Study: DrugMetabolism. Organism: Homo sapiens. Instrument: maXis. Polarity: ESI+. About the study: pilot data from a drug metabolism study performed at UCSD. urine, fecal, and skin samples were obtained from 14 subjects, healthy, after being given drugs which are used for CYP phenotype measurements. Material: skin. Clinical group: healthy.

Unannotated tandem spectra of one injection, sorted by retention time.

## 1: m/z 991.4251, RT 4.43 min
m/z (Th), rel. int. %
275.1673, 3
317.1297, 3
325.1146, 3
449.2514, 2
631.2986, 2
744.8407, 2
931.4052, 8
932.4131, 5
987.4726, 3
991.4265, 100

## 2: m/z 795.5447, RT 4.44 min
m/z (Th), rel. int. %
479.2023, 4
481.2225, 3
791.5809, 2
792.4156, 3
792.4647, 3
792.9506, 4
793.4579, 2
793.4987, 2
793.5361, 2
795.5435, 100

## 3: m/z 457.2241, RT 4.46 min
m/z (Th), rel. int. %
105.0282, 52
149.0568, 59
193.0991, 14
201.1302, 17
247.1317, 100
248.1371, 19
265.1464, 86
266.1526, 19
291.1595, 76
335.1794, 14

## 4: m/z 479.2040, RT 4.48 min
m/z (Th), rel. int. %
133.0809, 6
149.0567, 12
163.0752, 10
293.2125, 4
319.1324, 5
417.1322, 5
477.2336, 5
477.2845, 13
477.3425, 7
479.2044, 100

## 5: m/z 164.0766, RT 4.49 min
m/z (Th), rel. int. %
105.0294, 100
106.0326, 8
164.0757, 27

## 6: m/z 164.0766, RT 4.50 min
m/z (Th), rel. int. %
81.0296, 3
105.0297, 100
106.0308, 13
164.0763, 66

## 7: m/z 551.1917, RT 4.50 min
m/z (Th), rel. int. %
149.0568, 100
150.0588, 11
193.0855, 29
341.0992, 9
549.3353, 4

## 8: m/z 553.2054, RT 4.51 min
m/z (Th), rel. int. %
105.0311, 2
149.0578, 13
193.0840, 6
251.0715, 1
333.0961, 4
334.0977, 2
550.3218, 2
551.3262, 8
551.5702, 2
553.2053, 100

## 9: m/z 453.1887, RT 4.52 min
m/z (Th), rel. int. %
97.0951, 1
163.0706, 1
233.0641, 1
266.1037, 1
283.2001, 1
378.3101, 1
435.3005, 1
436.3004, 1
451.2921, 1
453.1900, 100

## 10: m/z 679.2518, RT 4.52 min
m/z (Th), rel. int. %
133.0844, 9
168.1048, 5
335.2220, 8
337.1049, 100
338.1068, 26
365.1354, 94
366.1390, 25
676.3998, 22
676.9000, 11
677.3990, 7

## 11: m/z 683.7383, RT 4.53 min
m/z (Th), rel. int. %
133.0820, 9
337.1020, 18
338.1055, 23
365.1352, 22
366.1387, 38
680.4580, 11
681.3952, 12
681.7365, 16
682.0750, 21
683.7333, 100

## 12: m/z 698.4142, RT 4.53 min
m/z (Th), rel. int. %
133.0834, 12
163.0732, 5
210.1143, 6
232.1244, 6
399.1787, 14
451.2317, 4
696.0685, 6
696.4238, 29
696.7536, 21
698.4103, 100

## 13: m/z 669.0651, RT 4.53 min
m/z (Th), rel. int. %
89.0534, 7
133.0830, 7
177.1091, 6
199.1219, 4
254.1416, 4
311.2008, 7
666.7149, 12
667.0707, 15
667.4054, 15
669.0605, 100

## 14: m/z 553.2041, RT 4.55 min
m/z (Th), rel. int. %
133.0847, 3
149.0576, 3
177.1104, 3
333.0932, 5
388.3062, 6
389.3144, 3
431.1715, 5
551.3275, 12
551.6566, 10
553.2039, 100

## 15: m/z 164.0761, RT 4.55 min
m/z (Th), rel. int. %
105.0291, 100
106.0326, 13
164.0767, 33

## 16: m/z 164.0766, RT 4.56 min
m/z (Th), rel. int. %
105.0292, 100
106.0323, 11
164.0766, 39

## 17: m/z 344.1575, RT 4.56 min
m/z (Th), rel. int. %
105.0293, 15
163.0732, 100
164.0762, 12

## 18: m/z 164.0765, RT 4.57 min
m/z (Th), rel. int. %
105.0291, 100
106.0327, 11
164.0765, 34

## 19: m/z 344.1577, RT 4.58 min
m/z (Th), rel. int. %
105.0292, 13
163.0732, 100
164.0764, 11

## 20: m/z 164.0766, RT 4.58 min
m/z (Th), rel. int. %
105.0293, 100
106.0325, 11
164.0765, 37

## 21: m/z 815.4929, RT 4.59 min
m/z (Th), rel. int. %
89.0546, 5
133.0836, 9
177.1105, 7
221.1397, 3
247.2034, 3
291.2339, 4
812.4826, 5
813.0057, 17
813.5106, 16
815.4868, 100

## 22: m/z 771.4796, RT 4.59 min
m/z (Th), rel. int. %
89.0546, 42
133.0832, 76
177.1100, 54
199.1236, 20
221.1379, 28
247.2042, 21
291.2315, 40
768.4498, 34
768.9794, 100
769.4822, 90

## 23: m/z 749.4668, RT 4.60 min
m/z (Th), rel. int. %
89.0543, 43
133.0830, 83
177.1105, 84
199.1237, 30
221.1378, 51
243.1515, 32
291.2323, 43
746.4371, 33
746.9671, 100
747.4694, 82

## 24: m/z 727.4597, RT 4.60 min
m/z (Th), rel. int. %
89.0545, 45
133.0829, 100
177.1108, 79
199.1245, 33
221.1392, 40
265.1649, 35
291.2314, 47
724.4263, 42
724.9491, 55
725.4567, 62

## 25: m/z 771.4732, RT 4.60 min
m/z (Th), rel. int. %
89.0541, 37
133.0821, 76
177.1112, 42
221.1380, 23
247.2044, 22
265.1640, 21
291.2311, 29
768.4542, 42
768.9754, 100
769.4796, 92

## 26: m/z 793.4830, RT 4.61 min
m/z (Th), rel. int. %
89.0541, 6
133.0829, 8
177.1101, 7
221.1376, 4
247.2068, 5
291.2328, 8
790.4678, 6
790.9921, 17
791.4948, 13
793.4746, 100

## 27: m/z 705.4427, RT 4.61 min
m/z (Th), rel. int. %
133.0829, 5
177.1105, 4
365.1363, 100
366.1397, 19
702.9387, 4
703.4432, 4

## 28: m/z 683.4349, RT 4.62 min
m/z (Th), rel. int. %
89.0545, 50
133.0831, 100
177.1102, 76
199.1227, 28
221.1374, 55
247.2055, 30
291.2322, 40
680.4020, 35
680.9241, 63
681.4293, 41

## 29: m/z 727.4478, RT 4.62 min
m/z (Th), rel. int. %
89.0549, 38
133.0830, 74
177.1104, 65
199.1247, 21
221.1373, 32
243.1501, 24
291.2322, 33
724.4246, 44
724.9529, 100
725.4540, 71

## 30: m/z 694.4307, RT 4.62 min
m/z (Th), rel. int. %
89.0546, 66
133.0826, 100
166.0876, 41
177.1108, 65
188.1012, 43
210.1147, 51
232.1273, 35
291.2317, 58
451.2299, 35
694.4285, 40

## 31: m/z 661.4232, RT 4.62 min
m/z (Th), rel. int. %
89.0546, 49
133.0827, 100
177.1107, 87
199.1249, 28
221.1369, 54
243.1515, 31
291.2315, 36
658.3861, 28
658.9116, 55
659.4185, 44

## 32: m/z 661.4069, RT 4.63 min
m/z (Th), rel. int. %
89.0548, 51
133.0827, 90
177.1102, 76
199.1252, 36
221.1375, 58
243.1514, 29
291.2314, 40
658.3861, 30
658.9146, 100
659.4171, 71

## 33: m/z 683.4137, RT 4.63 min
m/z (Th), rel. int. %
89.0543, 4
133.0824, 8
177.1107, 5
221.1367, 4
247.2045, 2
291.2315, 4
680.3972, 4
680.9279, 10
681.4272, 7
683.4086, 100

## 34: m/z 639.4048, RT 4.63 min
m/z (Th), rel. int. %
89.0544, 61
133.0826, 100
155.0965, 33
177.1098, 69
199.1243, 29
221.1374, 37
291.2307, 47
636.3730, 34
636.8964, 58
637.4073, 55

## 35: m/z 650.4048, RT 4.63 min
m/z (Th), rel. int. %
89.0552, 75
133.0829, 100
144.0744, 39
166.0873, 47
177.1100, 44
188.1016, 40
210.1147, 35
247.2052, 36
291.2324, 59
650.4049, 47

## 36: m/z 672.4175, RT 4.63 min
m/z (Th), rel. int. %
85.0964, 36
89.0543, 69
133.0825, 100
166.0889, 38
177.1107, 72
188.1008, 42
232.1293, 37
291.2327, 68
669.3832, 48
672.4169, 35

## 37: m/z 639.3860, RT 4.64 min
m/z (Th), rel. int. %
89.0548, 5
133.0827, 7
177.1105, 7
199.1233, 3
221.1372, 4
291.2321, 3
636.3728, 4
636.9020, 10
637.4031, 7
639.3819, 100

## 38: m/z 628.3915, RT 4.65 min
m/z (Th), rel. int. %
89.0549, 94
133.0826, 100
144.0748, 55
166.0887, 56
177.1106, 80
188.1023, 84
232.1279, 52
254.1413, 63
291.2313, 74
625.3542, 65

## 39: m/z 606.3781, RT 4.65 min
m/z (Th), rel. int. %
89.0547, 87
133.0825, 100
166.0882, 69
177.1088, 58
188.1023, 61
210.1150, 54
247.2047, 48
291.2320, 54
451.2293, 53
606.3787, 46

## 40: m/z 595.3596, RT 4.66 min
m/z (Th), rel. int. %
89.0549, 5
133.0829, 9
177.1107, 7
199.1242, 3
221.1372, 5
291.2323, 3
592.3481, 4
592.8727, 7
593.3785, 5
595.3563, 100

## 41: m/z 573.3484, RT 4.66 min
m/z (Th), rel. int. %
89.0547, 5
133.0826, 9
177.1109, 5
199.1252, 3
221.1388, 4
291.2306, 3
570.3314, 4
570.8525, 3
571.3622, 3
573.3431, 100

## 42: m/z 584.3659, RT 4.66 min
m/z (Th), rel. int. %
85.0953, 36
89.0542, 80
133.0826, 100
166.0885, 52
177.1096, 70
188.1004, 47
210.1160, 38
291.2313, 41
581.3351, 68
582.3345, 38

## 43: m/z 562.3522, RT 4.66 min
m/z (Th), rel. int. %
85.0959, 53
89.0549, 100
133.0830, 93
144.0752, 50
166.0881, 69
177.1105, 74
188.1000, 62
210.1142, 45
232.1285, 52
291.2318, 62

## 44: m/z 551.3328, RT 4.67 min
m/z (Th), rel. int. %
89.0548, 5
133.0827, 9
155.0978, 3
177.1100, 7
199.1233, 3
221.1359, 4
548.3221, 4
548.8247, 4
549.3497, 3
551.3304, 100

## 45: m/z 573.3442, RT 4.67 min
m/z (Th), rel. int. %
89.0547, 4
133.0824, 6
177.1091, 6
199.1241, 3
221.1374, 4
291.2306, 3
570.3376, 4
570.8636, 5
571.3603, 4
573.3436, 100

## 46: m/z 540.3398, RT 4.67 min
m/z (Th), rel. int. %
85.0958, 62
89.0542, 100
133.0832, 93
166.0887, 38
177.1103, 87
221.1391, 44
232.1320, 37
247.2053, 38
291.2323, 36
451.2298, 43

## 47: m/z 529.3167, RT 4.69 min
m/z (Th), rel. int. %
89.0543, 5
133.0823, 6
155.0951, 3
165.0892, 3
177.1113, 4
526.3122, 4
526.6398, 3
526.8112, 4
527.3152, 4
529.3174, 100

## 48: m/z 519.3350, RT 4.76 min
m/z (Th), rel. int. %
89.0546, 3
133.0838, 4
177.1109, 4
517.3712, 100
519.3320, 65

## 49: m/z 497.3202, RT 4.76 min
m/z (Th), rel. int. %
89.0550, 8
133.0829, 10
177.1082, 6
199.1261, 3
221.1361, 2
494.3123, 4
494.8182, 3
495.3165, 2
495.3906, 3
497.3200, 100

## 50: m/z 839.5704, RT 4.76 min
m/z (Th), rel. int. %
133.0844, 1
177.1133, 1
178.1145, 1
365.1351, 1
835.6180, 2
836.4894, 1
836.6264, 1
837.5535, 5
839.5699, 100

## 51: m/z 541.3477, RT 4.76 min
m/z (Th), rel. int. %
85.0976, 3
89.0546, 7
133.0823, 11
155.0967, 3
177.1099, 6
439.2541, 2
538.8378, 3
538.8610, 3
539.4135, 3
541.3459, 100

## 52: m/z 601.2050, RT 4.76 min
m/z (Th), rel. int. %
89.0546, 2
133.0827, 3
144.0704, 1
233.0787, 5
381.0956, 7
382.0965, 1
479.1665, 3
598.3784, 1
599.3536, 2
601.2040, 100

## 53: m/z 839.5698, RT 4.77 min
m/z (Th), rel. int. %
133.0827, 1
177.1123, 1
835.6243, 2
836.6154, 1
837.5570, 3
839.5698, 100

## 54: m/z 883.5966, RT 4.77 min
m/z (Th), rel. int. %
177.1079, 1
879.6458, 1
880.6365, 1
881.5768, 2
881.6499, 1
883.5957, 100

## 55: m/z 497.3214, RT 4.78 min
m/z (Th), rel. int. %
89.0549, 8
133.0828, 9
155.0967, 2
177.1101, 6
221.1373, 3
494.3141, 4
494.8144, 2
495.3155, 2
495.3844, 2
497.3196, 100

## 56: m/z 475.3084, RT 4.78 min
m/z (Th), rel. int. %
133.0826, 7
177.1103, 5
473.3453, 100
475.3068, 70

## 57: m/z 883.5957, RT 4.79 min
m/z (Th), rel. int. %
177.1099, 1
879.6423, 3
880.6439, 1
881.5794, 1
881.6489, 1
883.5952, 100

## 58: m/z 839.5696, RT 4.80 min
m/z (Th), rel. int. %
835.6180, 2
836.6212, 1
837.5511, 1
839.5698, 100

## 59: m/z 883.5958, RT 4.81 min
m/z (Th), rel. int. %
133.0832, 1
879.6475, 2
880.6466, 1
883.5954, 100

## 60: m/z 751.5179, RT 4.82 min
m/z (Th), rel. int. %
748.5695, 1
749.4953, 1
751.5175, 100

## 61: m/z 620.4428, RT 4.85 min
m/z (Th), rel. int. %
540.0065, 2
617.4224, 2
620.4433, 100

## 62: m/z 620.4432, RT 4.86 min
m/z (Th), rel. int. %
540.0076, 2
620.4431, 100

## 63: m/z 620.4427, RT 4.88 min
m/z (Th), rel. int. %
540.0055, 2
620.4432, 100

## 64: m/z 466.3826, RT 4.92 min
m/z (Th), rel. int. %
89.0547, 80
99.1118, 19
113.1291, 16
127.1447, 15
133.0831, 100
177.1098, 44
221.1369, 14
283.1753, 94
284.1797, 16
466.3819, 34

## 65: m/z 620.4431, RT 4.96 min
m/z (Th), rel. int. %
540.0084, 2
620.4427, 100

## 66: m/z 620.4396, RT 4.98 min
m/z (Th), rel. int. %
540.0029, 4
620.4429, 100

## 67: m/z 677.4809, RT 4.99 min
m/z (Th), rel. int. %
184.0724, 1
261.2321, 1
337.1041, 1
365.1311, 2
366.1299, 1
401.3465, 1
619.4319, 1
656.5014, 1
675.4866, 1
677.4804, 100

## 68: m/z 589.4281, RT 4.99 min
m/z (Th), rel. int. %
133.0873, 1
586.4791, 1
587.4091, 2
589.4283, 100

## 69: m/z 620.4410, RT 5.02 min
m/z (Th), rel. int. %
540.0063, 3
620.4423, 100

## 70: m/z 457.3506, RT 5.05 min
m/z (Th), rel. int. %
207.1723, 2
229.1538, 1
233.1540, 1
437.3415, 2
455.3514, 10
457.3503, 100

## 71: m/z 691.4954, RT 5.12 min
m/z (Th), rel. int. %
184.0695, 2
311.2315, 2
329.3383, 2
365.1396, 4
451.2631, 8
452.2708, 3
688.4424, 4
689.4277, 6
689.4789, 10
691.4888, 100

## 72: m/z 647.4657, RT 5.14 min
m/z (Th), rel. int. %
89.0532, 3
261.1142, 2
337.1046, 25
338.1057, 3
643.9542, 2
644.4429, 3
645.3990, 4
645.4578, 9
645.8887, 2
647.4691, 100

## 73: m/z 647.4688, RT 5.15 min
m/z (Th), rel. int. %
89.0527, 2
223.1409, 2
333.1779, 2
337.1064, 26
337.1487, 2
338.0954, 2
644.4546, 2
645.3838, 3
645.4573, 8
647.4636, 100

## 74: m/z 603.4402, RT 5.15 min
m/z (Th), rel. int. %
183.1022, 1
365.1452, 2
397.0391, 1
571.4481, 2
600.3592, 1
600.4008, 2
601.1940, 1
601.3072, 1
601.4117, 7
603.4395, 100

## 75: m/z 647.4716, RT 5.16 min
m/z (Th), rel. int. %
240.1388, 1
337.1039, 26
338.0999, 1
349.2449, 1
439.3576, 1
537.3261, 1
644.4316, 2
645.4014, 3
645.4490, 6
647.4660, 100

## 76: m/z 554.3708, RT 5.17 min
m/z (Th), rel. int. %
177.1114, 2
215.1430, 3
240.1574, 2
244.1674, 2
551.3497, 3
551.3902, 6
551.6307, 11
551.9814, 2
552.3829, 4
554.3742, 100

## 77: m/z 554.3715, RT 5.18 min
m/z (Th), rel. int. %
177.1107, 5
327.1979, 5
537.4350, 7
539.4387, 3
551.3167, 5
551.3483, 8
551.6318, 18
552.3444, 3
552.6376, 6
554.3730, 100

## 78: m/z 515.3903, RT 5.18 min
m/z (Th), rel. int. %
91.0486, 1
223.1273, 1
247.2103, 1
281.2612, 1
313.2045, 1
360.1609, 2
397.2698, 1
512.3439, 1
513.3577, 8
515.3887, 100

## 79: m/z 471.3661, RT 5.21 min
m/z (Th), rel. int. %
195.1208, 2
243.1206, 1
315.1500, 1
327.2818, 1
371.1990, 1
389.1698, 3
455.3656, 2
457.3351, 1
469.3341, 3
471.3634, 100

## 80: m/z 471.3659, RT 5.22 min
m/z (Th), rel. int. %
285.2505, 1
291.2021, 1
315.1020, 1
389.1666, 2
409.3175, 1
438.3472, 1
455.3493, 3
456.3485, 2
469.3380, 6
471.3662, 100

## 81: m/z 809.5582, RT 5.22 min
m/z (Th), rel. int. %
365.1348, 3
495.2588, 8
805.5134, 2
805.5585, 4
806.5131, 3
806.5696, 2
807.4473, 3
807.5122, 5
808.0009, 2
809.5580, 100

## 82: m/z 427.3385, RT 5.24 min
m/z (Th), rel. int. %
151.0929, 5
213.1598, 2
215.1374, 2
347.3095, 5
381.3234, 3
393.3529, 2
409.3438, 2
411.3711, 5
425.3604, 2
427.3371, 100

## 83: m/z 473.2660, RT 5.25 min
m/z (Th), rel. int. %
369.3167, 5
411.3288, 13
412.3290, 5
437.3461, 7
453.3404, 5
455.3478, 4
471.2311, 7
471.3336, 91
471.3628, 100
473.2622, 57

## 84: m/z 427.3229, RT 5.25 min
m/z (Th), rel. int. %
95.0794, 23
135.1122, 32
179.1124, 34
187.1411, 45
211.1455, 30
381.3156, 59
393.3492, 34
411.3585, 100
425.2827, 36
425.3363, 50

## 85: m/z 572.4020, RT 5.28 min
m/z (Th), rel. int. %
81.0260, 26
117.0881, 43
157.1016, 34
175.1303, 46
186.1258, 32
389.2486, 27
569.3673, 100
569.4028, 52
570.3557, 38
570.4102, 33

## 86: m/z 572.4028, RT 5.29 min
m/z (Th), rel. int. %
99.0752, 34
117.0846, 43
157.0978, 38
175.1298, 60
186.1226, 98
215.1449, 92
291.2167, 31
389.2505, 45
569.4017, 100
570.4041, 83

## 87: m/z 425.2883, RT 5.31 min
m/z (Th), rel. int. %
110.0922, 1
179.1583, 1
180.9883, 1
213.1647, 1
228.0598, 1
265.2573, 1
367.2030, 1
423.2579, 1
423.2999, 1
425.2882, 100

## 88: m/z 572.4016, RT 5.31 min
m/z (Th), rel. int. %
117.0874, 18
157.1005, 17
186.1221, 55
215.1464, 21
233.1695, 15
244.1620, 15
313.1952, 18
389.2507, 29
569.4011, 100
570.4091, 79

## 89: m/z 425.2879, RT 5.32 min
m/z (Th), rel. int. %
145.1034, 6
162.9733, 5
180.9902, 5
229.1983, 3
243.2166, 4
271.1764, 3
280.7184, 4
311.1064, 3
423.3725, 4
425.2878, 100

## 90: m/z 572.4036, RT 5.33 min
m/z (Th), rel. int. %
117.0865, 19
157.1047, 12
175.1297, 11
186.1216, 20
215.1430, 14
244.1698, 10
505.3213, 9
563.3707, 11
569.4047, 100
570.4096, 32

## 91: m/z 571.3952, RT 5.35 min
m/z (Th), rel. int. %
115.0729, 10
117.0879, 9
185.1120, 21
214.1359, 19
387.2338, 10
400.3236, 7
491.2986, 12
568.3753, 7
569.4019, 100
571.3992, 14

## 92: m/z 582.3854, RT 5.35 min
m/z (Th), rel. int. %
223.0904, 18
237.0581, 8
244.9807, 9
262.9908, 12
501.3823, 15
502.3823, 9
505.2676, 9
579.3919, 10
580.3296, 8
582.3867, 100

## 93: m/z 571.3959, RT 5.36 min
m/z (Th), rel. int. %
81.0268, 7
115.0710, 19
117.0868, 7
156.0905, 11
175.1275, 9
185.1165, 45
214.1363, 16
243.1569, 7
491.2865, 6
569.4011, 100

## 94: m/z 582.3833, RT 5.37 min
m/z (Th), rel. int. %
223.0948, 8
262.9940, 16
267.1584, 8
273.1863, 9
319.0644, 10
501.3755, 48
579.3928, 22
580.3383, 7
580.4095, 11
582.3860, 100

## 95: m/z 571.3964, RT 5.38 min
m/z (Th), rel. int. %
81.0264, 15
115.0733, 15
156.0913, 8
185.1142, 32
214.1365, 11
337.1006, 8
435.3745, 6
568.3697, 11
568.8678, 7
569.4005, 100

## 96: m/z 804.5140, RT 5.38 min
m/z (Th), rel. int. %
89.0544, 7
221.1394, 8
365.1389, 7
800.5369, 6
801.5411, 11
801.6176, 7
802.0463, 8
802.4385, 9
802.5449, 12
804.5148, 100

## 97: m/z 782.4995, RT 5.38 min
m/z (Th), rel. int. %
89.0548, 7
337.0979, 9
365.1382, 8
778.4896, 7
779.4059, 6
780.0206, 8
780.5135, 10
780.5515, 11
780.9257, 7
782.5007, 100

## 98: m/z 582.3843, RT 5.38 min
m/z (Th), rel. int. %
160.1097, 5
207.0955, 10
207.1362, 6
223.0932, 10
262.9963, 20
501.3737, 100
502.3815, 9
530.4724, 5
579.3831, 13
582.3841, 85

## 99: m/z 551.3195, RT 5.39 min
m/z (Th), rel. int. %
89.0562, 2
221.1417, 2
449.2503, 2
478.2472, 2
490.2376, 2
495.2543, 4
548.3775, 3
549.2978, 9
549.3795, 3
551.3190, 100

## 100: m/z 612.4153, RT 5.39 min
m/z (Th), rel. int. %
394.3502, 5
411.3629, 18
412.3633, 10
429.3701, 5
609.3400, 9
609.4208, 8
609.8898, 4
610.3435, 5
610.4272, 5
612.4144, 100
